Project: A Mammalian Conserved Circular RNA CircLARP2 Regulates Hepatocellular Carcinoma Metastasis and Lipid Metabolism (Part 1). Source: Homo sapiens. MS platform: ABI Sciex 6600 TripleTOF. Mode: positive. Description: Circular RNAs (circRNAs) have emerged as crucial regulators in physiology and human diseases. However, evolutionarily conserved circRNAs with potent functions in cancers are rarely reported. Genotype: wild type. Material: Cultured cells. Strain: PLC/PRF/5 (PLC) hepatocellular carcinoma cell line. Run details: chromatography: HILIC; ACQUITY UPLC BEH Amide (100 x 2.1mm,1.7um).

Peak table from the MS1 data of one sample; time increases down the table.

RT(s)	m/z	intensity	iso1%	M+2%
342	645.110	2.5e3	-	-
342	60.079	2.4e3	-	-
342	355.151	2.4e3	-	-
342	156.016	2.3e3	-	-
343	200.066	2.2e4	12	9
343	103.038	2.0e4	7	-
343	263.070	1.8e4	-	-
343	142.047	1.7e4	-	-
343	161.614	1.4e4	-	-
343	170.117	1.4e4	8	-
343	120.003	1.3e4	-	-
343	321.042	9.9e3	13	-
343	486.238	8.7e3	-	-
343	869.227	6.0e3	48	-
343	279.046	3.3e3	-	-
343	264.078	2.8e3	-	-
343	627.273	2.7e3	-	-
343	440.091	2.6e3	-	-
343	728.190	2.2e4	-	-
343	325.131	1.5e4	-	-
343	588.144	9.7e3	-	-
343	640.133	4.0e3	40	-
343	585.142	3.9e3	44	-
343	396.128	3.1e3	-	-
343	607.217	3.1e3	-	-
343	326.139	2.6e3	-	-
344	84.044	1.4e4	-	-
344	466.168	1.2e4	24	-
344	180.003	1.2e4	8	-
344	669.145	5.0e3	31	19
344	609.128	4.5e3	-	-
344	810.190	4.5e3	-	-
344	750.168	4.1e3	28	-
344	392.210	3.4e3	-	-
344	500.264	3.2e3	-	-
344	119.697	2.4e3	-	-
344	722.164	2.3e3	-	-
344	354.071	2.3e3	-	-
345	603.116	5.3e3	23	-
345	378.101	3.3e3	-	-
